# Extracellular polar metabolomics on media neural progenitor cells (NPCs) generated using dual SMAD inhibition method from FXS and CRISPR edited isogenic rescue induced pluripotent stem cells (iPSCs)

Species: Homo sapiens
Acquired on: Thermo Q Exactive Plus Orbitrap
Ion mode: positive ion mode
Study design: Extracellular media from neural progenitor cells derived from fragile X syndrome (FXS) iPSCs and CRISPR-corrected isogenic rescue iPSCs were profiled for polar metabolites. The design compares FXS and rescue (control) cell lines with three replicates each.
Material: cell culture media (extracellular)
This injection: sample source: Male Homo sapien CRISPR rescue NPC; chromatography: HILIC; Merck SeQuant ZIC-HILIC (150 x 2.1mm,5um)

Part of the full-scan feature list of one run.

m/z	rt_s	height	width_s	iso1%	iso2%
139.086	397	3.5e5	111	-	-
121.076	397	1.9e5	64	-	-
188.092	397	1.3e5	24	-	-
173.092	397	1.2e5	56	-	-
147.055	397	1.1e5	40	-	-
360.077	397	9.1e4	13	-	-
225.123	397	8.9e4	13	-	-
213.159	397	8.8e4	17	-	-
175.086	397	8.1e4	23	-	-
91.054	399	5.2e5	7	-	-
202.107	399	1.1e5	59	-	-
71.061	399	1.0e5	56	-	-
160.034	400	4.2e5	13	-	-
194.048	400	3.5e5	14	-	-
268.186	400	1.7e5	34	-	-
140.126	400	1.3e5	74	-	-
154.053	400	1.2e5	19	-	-
138.053	402	3.6e5	11	-	-
344.133	402	2.9e5	16	-	-
98.060	402	2.6e5	14	-	-
182.092	402	1.8e5	19	-	-
71.063	402	1.8e5	9	-	-
142.086	402	1.5e5	23	-	-
368.166	402	1.4e5	7	-	-
326.123	402	1.1e5	14	-	-
292.186	402	8.4e4	13	-	-
310.114	402	7.0e4	13	-	-
168.102	402	6.4e4	17	-	-
140.068	403	4.0e5	19	-	-
130.123	403	3.2e5	124	-	-
283.132	403	2.9e5	19	-	-
198.112	403	2.6e5	17	-	-
182.129	403	2.6e5	101	-	-
327.158	403	2.2e5	17	-	-
125.082	403	1.7e5	97	-	-
155.154	403	1.5e5	54	-	-
366.115	403	1.5e5	13	-	-
118.134	403	1.4e5	61	-	-
224.091	403	1.3e5	11	-	-
278.247	403	1.3e5	20	-	-
184.073	403	1.0e5	37	-	-
112.112	403	9.3e4	54	-	-
300.201	403	7.6e4	23	-	-
175.119	403	7.0e4	16	-	-
139.106	405	4.3e5	54	-	-
210.196	405	3.6e5	87	-	-
116.110	405	3.3e5	9	-	-
212.118	405	2.0e5	91	-	-
180.138	405	1.9e5	59	-	-
280.186	405	1.5e5	31	-	-
450.154	405	1.3e5	9	-	-
282.202	405	1.1e5	37	-	-
209.149	405	1.1e5	39	-	-
186.196	405	1.1e5	49	-	-
215.139	405	9.9e4	44	-	-
178.097	405	9.6e4	30	-	-
107.049	405	9.4e4	13	-	-
138.055	405	9.1e4	9	-	-
156.102	405	8.9e4	11	-	-
183.080	405	8.5e4	9	-	-
116.077	406	5.2e5	16	-	-
116.082	406	4.3e5	14	-	-
116.111	406	3.5e5	13	-	-
116.032	406	3.3e5	11	-	-
170.081	406	2.3e5	83	-	-
225.144	406	1.8e5	40	-	-
216.084	406	1.5e5	19	-	-
126.091	406	1.5e5	40	-	-
137.107	406	1.2e5	31	-	-
183.079	406	1.2e5	21	-	-
150.091	406	1.2e5	43	-	-
190.122	406	1.2e5	21	-	-
445.164	406	1.1e5	14	-	-
208.108	406	1.0e5	101	-	-
197.092	406	9.1e4	24	-	-
198.088	406	9.0e4	9	-	-
171.116	406	8.7e4	11	-	-
70.060	406	5.2e4	9	-	-
255.154	407	2.8e5	34	-	-
132.149	407	1.9e5	79	-	-
206.102	407	1.8e5	21	-	-
335.091	407	1.5e5	10	-	-
189.159	407	1.4e5	43	-	-
94.065	407	1.2e5	40	-	-
207.124	407	8.0e4	10	-	-
149.082	407	7.1e4	13	-	-
245.113	407	6.0e4	13	-	-
116.079	409	4.9e5	16	-	-
297.196	409	1.3e5	14	-	-
208.096	409	1.3e5	24	-	-
204.063	409	1.2e5	11	-	-
206.081	409	1.1e5	17	-	-
244.097	409	1.1e5	16	-	-
103.055	409	9.8e4	14	-	-
164.070	409	9.2e4	31	-	-
221.092	409	6.1e4	10	-	-
228.101	410	3.4e5	21	-	-
167.154	410	2.5e5	119	-	-
261.030	410	2.3e5	19	-	-
365.105	410	2.0e5	13	-	-
